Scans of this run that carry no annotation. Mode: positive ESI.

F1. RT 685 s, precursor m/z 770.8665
mz[226.9483] = 100
mz[265.9620] = 23
mz[362.9222] = 60
mz[430.9099] = 61
mz[498.8998] = 44
mz[499.9079] = 19
mz[531.1169] = 17
mz[566.8879] = 26
mz[700.4891] = 29
mz[702.8509] = 17

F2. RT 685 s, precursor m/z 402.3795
mz[129.9850] = 26
mz[131.9589] = 29
mz[133.0816] = 39
mz[150.0891] = 100
mz[152.0936] = 30
mz[158.9594] = 24
mz[184.8883] = 42
mz[265.9626] = 24
mz[275.1026] = 24
mz[321.6589] = 24

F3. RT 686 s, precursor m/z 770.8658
mz[209.0469] = 14
mz[226.9480] = 100
mz[227.9473] = 32
mz[294.9305] = 16
mz[362.9178] = 39
mz[430.9140] = 37
mz[498.8999] = 32
mz[566.8834] = 20
mz[634.8745] = 36
mz[702.8528] = 38

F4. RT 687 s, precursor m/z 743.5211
mz[226.9455] = 51
mz[265.9608] = 100
mz[402.0236] = 31
mz[469.9170] = 61
mz[494.5630] = 40
mz[509.6097] = 31
mz[537.9211] = 45
mz[649.2300] = 40
mz[741.4329] = 31
mz[741.4756] = 42

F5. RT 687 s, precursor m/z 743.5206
mz[158.9632] = 63
mz[226.9478] = 100
mz[362.9221] = 85
mz[401.9305] = 68
mz[430.8997] = 49
mz[469.9658] = 41
mz[537.8967] = 49
mz[740.6461] = 52
mz[741.4677] = 76
mz[741.5547] = 56

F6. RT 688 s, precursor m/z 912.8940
mz[226.9470] = 10
mz[265.9543] = 8
mz[268.9638] = 7
mz[352.9130] = 7
mz[362.9163] = 10
mz[469.3145] = 9
mz[494.5586] = 100
mz[495.5643] = 66
mz[505.2114] = 11
mz[751.4714] = 8

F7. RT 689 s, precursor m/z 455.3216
mz[155.1722] = 6
mz[187.1495] = 6
mz[195.1289] = 7
mz[252.1949] = 6
mz[289.0901] = 7
mz[352.2764] = 6
mz[399.2637] = 6
mz[452.5149] = 100
mz[453.5162] = 53
mz[453.7907] = 7

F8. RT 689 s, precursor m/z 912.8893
mz[226.9505] = 21
mz[265.9589] = 7
mz[294.9480] = 7
mz[430.9085] = 8
mz[470.8088] = 8
mz[494.5609] = 100
mz[495.5653] = 40
mz[496.5755] = 18
mz[537.9244] = 8
mz[910.6263] = 9

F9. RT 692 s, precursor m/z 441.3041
mz[275.1140] = 11
mz[317.0486] = 12
mz[372.8393] = 12
mz[438.1634] = 12
mz[438.2401] = 14
mz[438.5040] = 100
mz[438.7813] = 13
mz[439.2456] = 19
mz[439.2937] = 12
mz[439.5074] = 57

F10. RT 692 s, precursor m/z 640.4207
mz[122.0974] = 22
mz[129.9897] = 16
mz[199.0958] = 16
mz[301.1717] = 13
mz[437.1464] = 15
mz[569.3127] = 17
mz[570.3182] = 19
mz[600.3175] = 21
mz[637.3594] = 18
mz[640.4177] = 100

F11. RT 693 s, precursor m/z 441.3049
mz[164.0466] = 9
mz[205.0571] = 9
mz[249.1408] = 12
mz[276.0401] = 9
mz[294.1140] = 10
mz[299.1668] = 8
mz[438.3303] = 10
mz[438.5048] = 100
mz[439.2529] = 12
mz[439.5033] = 56

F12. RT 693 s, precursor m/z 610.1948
mz[226.9513] = 50
mz[266.9971] = 37
mz[281.0493] = 89
mz[282.3141] = 44
mz[355.0664] = 58
mz[356.0712] = 100
mz[492.5526] = 46
mz[520.5875] = 37
mz[608.4510] = 40
mz[610.1885] = 98

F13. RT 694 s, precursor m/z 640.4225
mz[108.0788] = 12
mz[265.9601] = 14
mz[362.9219] = 16
mz[401.9286] = 22
mz[404.9228] = 13
mz[637.2867] = 15
mz[638.1985] = 16
mz[638.3884] = 19
mz[638.6766] = 22
mz[640.4139] = 100

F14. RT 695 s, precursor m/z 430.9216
mz[158.9626] = 15
mz[226.9504] = 100
mz[227.2051] = 3
mz[227.9545] = 7
mz[228.9546] = 3
mz[415.2539] = 3
mz[429.1642] = 4
mz[429.2462] = 5
mz[429.2822] = 5
mz[429.3152] = 23

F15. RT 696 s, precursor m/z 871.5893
mz[226.9503] = 43
mz[265.9613] = 26
mz[430.9118] = 24
mz[494.5707] = 12
mz[533.2523] = 43
mz[534.2539] = 19
mz[535.2656] = 19
mz[592.2686] = 46
mz[593.2750] = 100
mz[594.2808] = 35

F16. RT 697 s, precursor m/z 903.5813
mz[158.9613] = 19
mz[218.9152] = 17
mz[226.9506] = 100
mz[430.9144] = 23
mz[522.2232] = 15
mz[566.8864] = 18
mz[623.2674] = 18
mz[634.8688] = 22
mz[702.8641] = 42
mz[770.8481] = 23

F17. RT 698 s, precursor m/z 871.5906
mz[226.9504] = 53
mz[362.9276] = 20
mz[533.2543] = 39
mz[534.2620] = 22
mz[535.2761] = 22
mz[566.8895] = 18
mz[592.2703] = 46
mz[593.2760] = 100
mz[594.2762] = 40
mz[595.2770] = 15

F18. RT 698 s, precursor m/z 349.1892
mz[213.0162] = 5
mz[214.9611] = 4
mz[216.9236] = 4
mz[218.1771] = 6
mz[220.2104] = 4
mz[347.1288] = 5
mz[347.1653] = 11
mz[347.1981] = 8
mz[347.2542] = 5
mz[349.1849] = 100

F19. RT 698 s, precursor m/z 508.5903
mz[184.0682] = 56
mz[185.0822] = 55
mz[227.2479] = 56
mz[350.3868] = 56
mz[370.1656] = 56
mz[421.2227] = 100
mz[437.2455] = 65
mz[478.5276] = 66
mz[506.5545] = 70
mz[506.8497] = 63

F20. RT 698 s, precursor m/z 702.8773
mz[158.9627] = 24
mz[159.1157] = 9
mz[226.9517] = 100
mz[345.1595] = 11
mz[362.9229] = 37
mz[430.9148] = 67
mz[498.9005] = 28
mz[566.8897] = 15
mz[567.8942] = 11
mz[699.3995] = 11

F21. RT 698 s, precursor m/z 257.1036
mz[185.8330] = 73
mz[186.9662] = 98
mz[187.0505] = 100
mz[193.1175] = 80
mz[210.2107] = 78
mz[212.0732] = 75
mz[239.1491] = 73
mz[255.0564] = 71
mz[255.1237] = 82
mz[255.2027] = 86

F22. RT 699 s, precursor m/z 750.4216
mz[226.9488] = 3
mz[683.4382] = 2
mz[693.3583] = 3
mz[709.3807] = 100
mz[710.3831] = 42
mz[711.3827] = 62
mz[712.3846] = 19
mz[713.3806] = 4
mz[746.8464] = 4
mz[747.8490] = 4

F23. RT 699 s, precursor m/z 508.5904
mz[89.0616] = 78
mz[113.1354] = 69
mz[200.1021] = 100
mz[251.2147] = 74
mz[282.3104] = 74
mz[339.1150] = 72
mz[437.2400] = 95
mz[439.2422] = 84
mz[475.3403] = 74
mz[492.5514] = 95

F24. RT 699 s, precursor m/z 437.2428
mz[252.8774] = 59
mz[301.1701] = 67
mz[302.9821] = 60
mz[323.8601] = 69
mz[371.1711] = 90
mz[406.2245] = 64
mz[413.9712] = 64
mz[434.1887] = 60
mz[434.2881] = 96
mz[435.2152] = 100

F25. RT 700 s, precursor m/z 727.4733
mz[122.0967] = 35
mz[226.9486] = 70
mz[252.8766] = 46
mz[352.9015] = 43
mz[662.9447] = 35
mz[685.4308] = 39
mz[686.4382] = 53
mz[687.4401] = 44
mz[724.5077] = 35
mz[725.4676] = 100

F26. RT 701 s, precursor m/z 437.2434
mz[212.2404] = 47
mz[213.0705] = 45
mz[242.2545] = 41
mz[301.1787] = 100
mz[320.8864] = 62
mz[368.1908] = 40
mz[434.2904] = 40
mz[435.1839] = 37
mz[435.2369] = 96
mz[435.3643] = 45

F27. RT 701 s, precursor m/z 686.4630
mz[122.1067] = 11
mz[158.9645] = 10
mz[202.0576] = 9
mz[226.9506] = 20
mz[403.2647] = 9
mz[449.9090] = 9
mz[495.5544] = 9
mz[617.2187] = 9
mz[683.4323] = 100
mz[684.4382] = 65

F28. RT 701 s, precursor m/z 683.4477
mz[158.9618] = 70
mz[226.9466] = 100
mz[305.1496] = 70
mz[400.8503] = 52
mz[501.2908] = 52
mz[613.3317] = 77
mz[614.3311] = 49
mz[650.4595] = 59
mz[681.0089] = 84
mz[681.4478] = 53

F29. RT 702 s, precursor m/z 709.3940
mz[158.9640] = 85
mz[226.9484] = 100
mz[633.4488] = 39
mz[663.4438] = 59
mz[664.4605] = 40
mz[665.4587] = 39
mz[666.4738] = 95
mz[705.4231] = 77
mz[707.4341] = 42
mz[707.4738] = 52

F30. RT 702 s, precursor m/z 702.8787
mz[158.9628] = 41
mz[226.9496] = 84
mz[289.1000] = 41
mz[345.1617] = 41
mz[362.9212] = 42
mz[430.9117] = 100
mz[566.8842] = 21
mz[699.4772] = 24
mz[700.4788] = 41
mz[701.3734] = 31

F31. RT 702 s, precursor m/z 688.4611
mz[226.9462] = 14
mz[258.2692] = 10
mz[389.0472] = 10
mz[418.9171] = 14
mz[602.2044] = 10
mz[642.9410] = 10
mz[650.4712] = 10
mz[684.4401] = 12
mz[685.4442] = 28
mz[686.4471] = 100

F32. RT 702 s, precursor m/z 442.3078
mz[160.0779] = 31
mz[173.0709] = 38
mz[185.0731] = 29
mz[242.0003] = 28
mz[265.9510] = 37
mz[406.2194] = 29
mz[438.2280] = 29
mz[439.5087] = 100
mz[440.2520] = 31
mz[440.4960] = 34

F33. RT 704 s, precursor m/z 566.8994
mz[158.9628] = 41
mz[226.9491] = 100
mz[265.9601] = 16
mz[268.2975] = 16
mz[294.9369] = 29
mz[362.9258] = 44
mz[430.9119] = 39
mz[431.9128] = 12
mz[564.3127] = 15
mz[565.2047] = 13

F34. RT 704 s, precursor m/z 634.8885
mz[158.9635] = 61
mz[226.9480] = 100
mz[231.0878] = 12
mz[310.3171] = 13
mz[362.9279] = 37
mz[430.9120] = 81
mz[468.3042] = 13
mz[498.8997] = 17
mz[569.3097] = 28
mz[632.3953] = 14

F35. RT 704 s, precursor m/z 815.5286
mz[226.9491] = 92
mz[243.9341] = 91
mz[271.9792] = 61
mz[294.9384] = 62
mz[363.9437] = 60
mz[431.0032] = 71
mz[457.2620] = 62
mz[462.8458] = 63
mz[494.5548] = 85
mz[813.5469] = 100

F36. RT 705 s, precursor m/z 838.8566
mz[158.9639] = 20
mz[226.9490] = 100
mz[362.9261] = 24
mz[430.9177] = 31
mz[469.9142] = 13
mz[498.8976] = 10
mz[566.8907] = 49
mz[634.8734] = 30
mz[702.8648] = 41
mz[770.8453] = 21

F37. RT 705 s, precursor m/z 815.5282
mz[166.9903] = 40
mz[226.9507] = 100
mz[265.9589] = 36
mz[362.1960] = 31
mz[388.8509] = 51
mz[676.8668] = 37
mz[694.9490] = 31
mz[709.3787] = 44
mz[737.5522] = 30
mz[813.4554] = 39

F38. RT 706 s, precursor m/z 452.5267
mz[201.0002] = 77
mz[216.9739] = 79
mz[227.1794] = 98
mz[240.2001] = 83
mz[256.3190] = 75
mz[307.2123] = 100
mz[331.2504] = 87
mz[365.1036] = 81
mz[367.2634] = 74
mz[449.3332] = 75

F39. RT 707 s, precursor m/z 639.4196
mz[130.0178] = 59
mz[227.0073] = 83
mz[235.0727] = 46
mz[257.1834] = 43
mz[261.1860] = 52
mz[303.2149] = 42
mz[414.4749] = 45
mz[569.4590] = 100
mz[597.4991] = 46
mz[637.6160] = 47

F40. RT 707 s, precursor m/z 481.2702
mz[171.1087] = 40
mz[188.1407] = 31
mz[227.0066] = 43
mz[228.2860] = 52
mz[438.4878] = 30
mz[441.2892] = 29
mz[441.4037] = 100
mz[442.4081] = 58
mz[479.3394] = 30
mz[479.5390] = 35

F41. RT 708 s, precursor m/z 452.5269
mz[158.1436] = 75
mz[172.1536] = 80
mz[248.1083] = 75
mz[264.9914] = 70
mz[382.2431] = 67
mz[383.1879] = 92
mz[383.2556] = 67
mz[413.3592] = 100
mz[419.3542] = 69
mz[449.3916] = 89

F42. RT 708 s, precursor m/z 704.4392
mz[130.0188] = 18
mz[159.0022] = 31
mz[227.0070] = 100
mz[289.1681] = 32
mz[345.2434] = 33
mz[346.2457] = 22
mz[363.0146] = 25
mz[417.3000] = 18
mz[431.0174] = 73
mz[701.5549] = 20

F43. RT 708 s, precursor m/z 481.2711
mz[147.9815] = 26
mz[163.1414] = 23
mz[209.0997] = 28
mz[210.1660] = 31
mz[210.9083] = 23
mz[412.3804] = 23
mz[417.3593] = 27
mz[441.4057] = 100
mz[442.4011] = 38
mz[479.3647] = 28

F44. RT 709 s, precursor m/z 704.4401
mz[158.9609] = 27
mz[226.9475] = 59
mz[289.0995] = 20
mz[294.9387] = 22
mz[345.1581] = 60
mz[362.9213] = 39
mz[401.2288] = 20
mz[430.9095] = 100
mz[498.8968] = 38
mz[566.8843] = 37

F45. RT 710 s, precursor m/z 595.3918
mz[158.9587] = 45
mz[226.9473] = 75
mz[294.9388] = 31
mz[324.3345] = 24
mz[333.9537] = 27
mz[362.9286] = 50
mz[457.8359] = 26
mz[525.2882] = 100
mz[526.2924] = 41
mz[550.5951] = 30

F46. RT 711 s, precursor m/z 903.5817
mz[158.9604] = 18
mz[226.9491] = 100
mz[227.9514] = 16
mz[362.9207] = 14
mz[494.5602] = 14
mz[566.8757] = 18
mz[634.8755] = 28
mz[702.8552] = 17
mz[770.8483] = 15
mz[838.8337] = 26

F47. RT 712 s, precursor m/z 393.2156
mz[191.2128] = 59
mz[212.0576] = 66
mz[226.9541] = 73
mz[256.9946] = 68
mz[278.1989] = 65
mz[284.2905] = 79
mz[327.0513] = 65
mz[351.2051] = 63
mz[374.2955] = 82
mz[391.1826] = 100

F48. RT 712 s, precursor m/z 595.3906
mz[158.9671] = 38
mz[207.1218] = 35
mz[226.9508] = 100
mz[393.2118] = 31
mz[525.2861] = 48
mz[526.3141] = 69
mz[538.5836] = 44
mz[559.3593] = 45
mz[592.4323] = 35
mz[593.3784] = 60

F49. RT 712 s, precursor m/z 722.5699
mz[189.1624] = 18
mz[226.9514] = 28
mz[605.4603] = 22
mz[606.4537] = 23
mz[641.4790] = 100
mz[642.4756] = 43
mz[659.4839] = 19
mz[677.4949] = 58
mz[685.4402] = 19
mz[686.4373] = 21

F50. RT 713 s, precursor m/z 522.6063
mz[270.3163] = 55
mz[284.2867] = 58
mz[310.1878] = 38
mz[388.8524] = 44
mz[441.2870] = 70
mz[455.3323] = 38
mz[485.3013] = 37
mz[519.3045] = 34
mz[519.8403] = 39
mz[520.5740] = 100

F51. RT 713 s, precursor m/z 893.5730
mz[158.9642] = 8
mz[217.1027] = 17
mz[226.9483] = 18
mz[430.9172] = 9
mz[494.5657] = 10
mz[539.2391] = 100
mz[540.2449] = 28
mz[541.2500] = 13
mz[555.2219] = 6
mz[891.5239] = 7

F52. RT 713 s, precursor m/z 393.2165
mz[120.9874] = 51
mz[139.1468] = 64
mz[158.9664] = 55
mz[226.9504] = 100
mz[283.7601] = 57
mz[284.2923] = 64
mz[304.1531] = 48
mz[328.1425] = 47
mz[391.1579] = 61
mz[391.2445] = 47

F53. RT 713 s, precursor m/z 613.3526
mz[226.9488] = 100
mz[267.0067] = 76
mz[282.3270] = 60
mz[310.2824] = 63
mz[582.3739] = 60
mz[609.4563] = 64
mz[610.1668] = 69
mz[610.3823] = 64
mz[610.6183] = 93
mz[611.2538] = 60

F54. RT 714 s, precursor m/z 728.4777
mz[140.9605] = 31
mz[158.9617] = 58
mz[185.1434] = 50
mz[237.1543] = 30
mz[362.9258] = 30
mz[608.4606] = 29
mz[679.4986] = 30
mz[685.4328] = 100
mz[686.4322] = 99
mz[687.4379] = 38

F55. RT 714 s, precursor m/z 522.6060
mz[108.0839] = 24
mz[155.1746] = 27
mz[184.8895] = 26
mz[184.9856] = 26
mz[270.3123] = 42
mz[271.3134] = 50
mz[284.2976] = 25
mz[486.2863] = 25
mz[492.7861] = 24
mz[520.5792] = 100

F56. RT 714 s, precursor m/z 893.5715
mz[217.1000] = 12
mz[226.9514] = 9
mz[430.9102] = 6
mz[535.2802] = 6
mz[539.2377] = 100
mz[539.2964] = 6
mz[540.2408] = 45
mz[541.2371] = 15
mz[570.2487] = 8
mz[615.2455] = 7

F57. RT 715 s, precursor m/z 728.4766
mz[156.0759] = 34
mz[158.9591] = 43
mz[226.9439] = 55
mz[317.1199] = 43
mz[320.8488] = 39
mz[592.8081] = 50
mz[685.4280] = 100
mz[686.4428] = 57
mz[725.3923] = 38
mz[726.5048] = 40

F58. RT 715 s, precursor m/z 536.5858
mz[129.9844] = 29
mz[158.8005] = 35
mz[158.9621] = 77
mz[173.0962] = 30
mz[265.9600] = 100
mz[282.3091] = 32
mz[284.2830] = 46
mz[478.5470] = 30
mz[494.5220] = 61
mz[521.6413] = 35

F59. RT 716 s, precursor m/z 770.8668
mz[226.9507] = 100
mz[294.9381] = 21
mz[362.9240] = 38
mz[430.9152] = 25
mz[431.9153] = 10
mz[498.9018] = 24
mz[566.8939] = 23
mz[634.8730] = 43
mz[702.8660] = 24
mz[704.8496] = 12

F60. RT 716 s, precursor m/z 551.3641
mz[158.9646] = 34
mz[171.0635] = 38
mz[226.9512] = 33
mz[481.2582] = 52
mz[481.3689] = 26
mz[508.5419] = 100
mz[509.5395] = 43
mz[548.4135] = 41
mz[549.2902] = 31
mz[549.3433] = 26

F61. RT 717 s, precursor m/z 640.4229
mz[129.9871] = 100
mz[150.1268] = 61
mz[226.9516] = 79
mz[283.2570] = 65
mz[337.1421] = 74
mz[362.9207] = 73
mz[404.9175] = 82
mz[569.3134] = 81
mz[570.3250] = 67
mz[593.2569] = 62

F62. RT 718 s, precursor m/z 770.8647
mz[158.9616] = 9
mz[226.9502] = 100
mz[294.9390] = 13
mz[362.9273] = 31
mz[430.9127] = 27
mz[469.9201] = 8
mz[498.9045] = 39
mz[566.8939] = 22
mz[634.8751] = 26
mz[702.8598] = 10

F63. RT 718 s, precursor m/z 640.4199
mz[136.1100] = 12
mz[226.9518] = 12
mz[401.9289] = 16
mz[437.0689] = 10
mz[569.3137] = 14
mz[570.3199] = 13
mz[637.6459] = 10
mz[638.2966] = 13
mz[638.6940] = 11
mz[640.4142] = 100

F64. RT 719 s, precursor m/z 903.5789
mz[226.9503] = 100
mz[301.1772] = 11
mz[362.9274] = 34
mz[430.9104] = 18
mz[494.5687] = 12
mz[498.9008] = 11
mz[566.8829] = 13
mz[634.8819] = 26
mz[635.8770] = 12
mz[770.8492] = 17

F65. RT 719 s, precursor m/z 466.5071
mz[193.9482] = 13
mz[226.9535] = 14
mz[259.2375] = 10
mz[262.0717] = 10
mz[265.9600] = 21
mz[463.2892] = 24
mz[463.7764] = 45
mz[464.3061] = 15
mz[464.5240] = 18
mz[466.5012] = 100

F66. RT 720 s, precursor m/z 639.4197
mz[129.9872] = 7
mz[140.0411] = 7
mz[265.9681] = 8
mz[283.2647] = 10
mz[301.1785] = 8
mz[472.9226] = 8
mz[569.3151] = 19
mz[572.5766] = 7
mz[636.4450] = 7
mz[639.4111] = 100

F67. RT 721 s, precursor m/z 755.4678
mz[226.9498] = 15
mz[655.3229] = 7
mz[694.3347] = 7
mz[695.3465] = 8
mz[710.3823] = 50
mz[711.3822] = 100
mz[712.3824] = 75
mz[713.3851] = 29
mz[753.4976] = 7
mz[755.4579] = 10

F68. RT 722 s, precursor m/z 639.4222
mz[137.1140] = 42
mz[158.9610] = 45
mz[214.8984] = 33
mz[226.9474] = 74
mz[227.1263] = 32
mz[271.1561] = 32
mz[283.2539] = 79
mz[431.9295] = 33
mz[569.3148] = 100
mz[637.3761] = 45

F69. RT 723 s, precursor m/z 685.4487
mz[158.9590] = 14
mz[192.9895] = 8
mz[218.9148] = 8
mz[226.9512] = 33
mz[317.1147] = 8
mz[362.9235] = 8
mz[494.5650] = 10
mz[498.9013] = 10
mz[618.5843] = 8
mz[683.4349] = 100

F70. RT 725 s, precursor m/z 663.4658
mz[227.0076] = 21
mz[251.1092] = 19
mz[383.2343] = 26
mz[439.3080] = 51
mz[440.3143] = 20
mz[495.3863] = 100
mz[496.3903] = 47
mz[551.4634] = 28
mz[607.5421] = 35
mz[608.5433] = 27

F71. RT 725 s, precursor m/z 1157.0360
mz[227.0027] = 9
mz[281.9697] = 4
mz[363.0163] = 6
mz[431.0237] = 7
mz[494.6860] = 100
mz[495.6904] = 44
mz[496.6921] = 22
mz[499.0193] = 5
mz[685.5917] = 4
mz[825.0626] = 5

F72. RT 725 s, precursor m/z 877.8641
mz[217.1581] = 100
mz[227.0034] = 16
mz[266.0259] = 14
mz[534.3907] = 13
mz[535.3881] = 18
mz[593.4231] = 15
mz[594.4216] = 15
mz[595.4250] = 21
mz[873.7970] = 20
mz[874.7980] = 26

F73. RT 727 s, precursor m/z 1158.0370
mz[227.0637] = 12
mz[363.1056] = 5
mz[431.1250] = 8
mz[494.0192] = 4
mz[494.8079] = 100
mz[495.8129] = 42
mz[496.8168] = 6
mz[499.1450] = 19
mz[685.7817] = 8
mz[686.7775] = 4

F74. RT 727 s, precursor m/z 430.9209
mz[130.0506] = 4
mz[159.0425] = 19
mz[159.0764] = 3
mz[227.0635] = 100
mz[228.0668] = 4
mz[295.0815] = 4
mz[363.1068] = 5
mz[415.4574] = 4
mz[428.4402] = 3
mz[429.3799] = 7

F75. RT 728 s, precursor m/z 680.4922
mz[439.4212] = 31
mz[440.4230] = 11
mz[495.5114] = 80
mz[496.5163] = 32
mz[551.6055] = 33
mz[552.6022] = 16
mz[607.6898] = 13
mz[663.7824] = 100
mz[664.7866] = 53
mz[665.7917] = 14

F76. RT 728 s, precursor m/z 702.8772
mz[159.0429] = 44
mz[227.0619] = 100
mz[363.1058] = 25
mz[431.1272] = 96
mz[439.4173] = 39
mz[495.5116] = 96
mz[499.1492] = 27
mz[551.6028] = 70
mz[567.1729] = 51
mz[663.7822] = 86

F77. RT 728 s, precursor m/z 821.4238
mz[159.0413] = 8
mz[162.2044] = 17
mz[227.0652] = 8
mz[431.1263] = 9
mz[685.7747] = 100
mz[686.7775] = 52
mz[687.7770] = 25
mz[703.7792] = 7
mz[726.8120] = 8
mz[817.9196] = 10

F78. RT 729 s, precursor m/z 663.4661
mz[383.3308] = 22
mz[384.3330] = 9
mz[439.4188] = 62
mz[440.4203] = 18
mz[495.5089] = 100
mz[496.5136] = 41
mz[551.6042] = 21
mz[552.6059] = 10
mz[607.6896] = 36
mz[608.6976] = 25

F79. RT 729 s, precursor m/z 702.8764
mz[159.0397] = 31
mz[227.0625] = 100
mz[363.1004] = 14
mz[431.1254] = 88
mz[439.4184] = 26
mz[495.5083] = 58
mz[551.5954] = 52
mz[567.1720] = 19
mz[607.6870] = 15
mz[663.7807] = 75

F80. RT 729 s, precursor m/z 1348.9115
mz[227.0618] = 15
mz[266.0935] = 8
mz[363.1100] = 10
mz[685.7737] = 100
mz[686.7816] = 48
mz[687.7774] = 23
mz[688.7839] = 7
mz[788.2055] = 6
mz[927.3203] = 5
mz[1281.9868] = 5

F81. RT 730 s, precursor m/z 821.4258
mz[59.0100] = 11
mz[160.1893] = 15
mz[162.2060] = 22
mz[227.0645] = 15
mz[266.0898] = 14
mz[295.0829] = 13
mz[431.1234] = 9
mz[685.7766] = 100
mz[686.7741] = 59
mz[687.7831] = 15

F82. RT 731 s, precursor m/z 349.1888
mz[163.0650] = 56
mz[171.0713] = 54
mz[193.2358] = 48
mz[195.0552] = 64
mz[217.1487] = 41
mz[253.0901] = 57
mz[279.2076] = 55
mz[347.2634] = 100
mz[347.3357] = 49

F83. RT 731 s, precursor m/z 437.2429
mz[149.0609] = 37
mz[184.9361] = 45
mz[199.1493] = 40
mz[233.0584] = 39
mz[301.2461] = 100
mz[302.2834] = 44
mz[305.0375] = 36
mz[361.3951] = 36
mz[435.2851] = 57
mz[435.3981] = 35

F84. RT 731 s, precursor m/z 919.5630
mz[158.9996] = 10
mz[227.0036] = 12
mz[257.1614] = 100
mz[258.1635] = 10
mz[259.1397] = 10
mz[259.1784] = 9
mz[261.1912] = 10
mz[363.0111] = 10
mz[431.0219] = 8
mz[917.8077] = 7

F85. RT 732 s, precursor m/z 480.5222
mz[228.2308] = 23
mz[256.2621] = 100
mz[267.3125] = 23
mz[298.3016] = 25
mz[309.0112] = 22
mz[394.2779] = 23
mz[477.3033] = 25
mz[478.2740] = 30
mz[478.4763] = 22
mz[478.5297] = 35

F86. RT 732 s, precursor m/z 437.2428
mz[184.8835] = 72
mz[188.0962] = 100
mz[230.2447] = 67
mz[259.0757] = 89
mz[301.1734] = 78
mz[320.8716] = 98
mz[367.1826] = 81
mz[434.2613] = 83
mz[435.2164] = 72
mz[435.3036] = 89

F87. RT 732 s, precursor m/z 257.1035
mz[133.0912] = 100
mz[141.0858] = 78
mz[199.1453] = 65
mz[211.1124] = 65
mz[255.1821] = 74

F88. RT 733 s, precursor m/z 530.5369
mz[158.9653] = 42
mz[226.9523] = 100
mz[298.9642] = 17
mz[306.3219] = 17
mz[318.7100] = 19
mz[349.2000] = 16
mz[363.1690] = 18
mz[527.3150] = 24
mz[528.5536] = 68
mz[528.8226] = 18

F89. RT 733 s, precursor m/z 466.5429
mz[111.9408] = 27
mz[129.9900] = 23
mz[158.9634] = 22
mz[226.9523] = 54
mz[265.9629] = 100
mz[397.0839] = 26
mz[463.2793] = 77
mz[463.7785] = 66
mz[464.2912] = 31
mz[464.7967] = 24

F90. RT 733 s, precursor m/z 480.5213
mz[228.2311] = 9
mz[229.2358] = 6
mz[256.2643] = 16
mz[257.2645] = 8
mz[441.3000] = 8
mz[477.2269] = 5
mz[477.2777] = 3
mz[478.4915] = 4
mz[478.7766] = 4
mz[480.5150] = 100

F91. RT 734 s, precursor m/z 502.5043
mz[133.0876] = 27
mz[197.9801] = 25
mz[225.1320] = 30
mz[226.9518] = 100
mz[320.8597] = 38
mz[379.2160] = 27
mz[437.1431] = 28
mz[437.2384] = 44
mz[467.3527] = 28
mz[500.5218] = 71

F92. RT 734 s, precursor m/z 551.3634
mz[256.2631] = 9
mz[284.3019] = 6
mz[464.5241] = 6
mz[481.2670] = 15
mz[482.2544] = 5
mz[508.5459] = 100
mz[508.9611] = 4
mz[509.5524] = 29
mz[510.5562] = 10
mz[551.3566] = 40

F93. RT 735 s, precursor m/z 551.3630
mz[226.9537] = 7
mz[256.2614] = 8
mz[481.2598] = 7
mz[492.5563] = 4
mz[508.5468] = 100
mz[509.5482] = 37
mz[510.5471] = 8
mz[534.5593] = 5
mz[548.5639] = 5
mz[551.3568] = 32

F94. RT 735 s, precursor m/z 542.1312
mz[226.9663] = 22
mz[458.9723] = 25
mz[474.9649] = 25
mz[480.7602] = 20
mz[486.9551] = 21
mz[502.5037] = 63
mz[503.4948] = 50
mz[539.2851] = 45
mz[540.3245] = 43
mz[542.1266] = 100

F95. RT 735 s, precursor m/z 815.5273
mz[226.9527] = 100
mz[260.1809] = 25
mz[294.9308] = 19
mz[338.3326] = 20
mz[362.9274] = 29
mz[446.8940] = 32
mz[524.8207] = 20
mz[540.3408] = 21
mz[540.8962] = 26
mz[677.8353] = 20

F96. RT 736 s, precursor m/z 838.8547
mz[159.0000] = 22
mz[227.0042] = 100
mz[363.0119] = 41
mz[431.0181] = 28
mz[499.0259] = 15
mz[567.0266] = 42
mz[635.0237] = 16
mz[703.0332] = 30
mz[704.0338] = 16
mz[771.6695] = 19

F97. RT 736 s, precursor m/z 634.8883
mz[130.0167] = 7
mz[159.0013] = 38
mz[227.0034] = 100
mz[228.0068] = 16
mz[266.0325] = 12
mz[295.0081] = 9
mz[363.0105] = 80
mz[431.0128] = 43
mz[499.0196] = 21
mz[569.4537] = 13

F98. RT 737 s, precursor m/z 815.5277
mz[130.0160] = 50
mz[158.9988] = 62
mz[227.0029] = 93
mz[453.8978] = 49
mz[529.5558] = 47
mz[534.3902] = 55
mz[535.3994] = 100
mz[538.4103] = 74
mz[611.5645] = 49
mz[813.8828] = 52

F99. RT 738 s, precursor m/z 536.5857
mz[227.0593] = 99
mz[266.0880] = 87
mz[282.1813] = 51
mz[415.2303] = 57
mz[492.7773] = 73
mz[508.7787] = 55
mz[520.8118] = 51
mz[533.8137] = 66
mz[534.5789] = 100
mz[534.8091] = 63

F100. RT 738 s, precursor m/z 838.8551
mz[159.0379] = 12
mz[227.0578] = 100
mz[363.1002] = 11
mz[431.1174] = 24
mz[567.1608] = 29
mz[635.1796] = 14
mz[703.2044] = 25
mz[771.2261] = 15
mz[771.8647] = 9
mz[772.8532] = 11

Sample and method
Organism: Cyanobacteria
MS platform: maXis
Study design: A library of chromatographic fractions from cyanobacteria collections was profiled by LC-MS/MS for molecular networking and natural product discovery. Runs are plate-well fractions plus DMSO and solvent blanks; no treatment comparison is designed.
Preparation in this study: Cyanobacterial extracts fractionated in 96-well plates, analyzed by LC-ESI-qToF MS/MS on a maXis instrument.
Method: LC-ESI-qToF MS/MS, maXis
Project: Cyanobacteria
MassIVE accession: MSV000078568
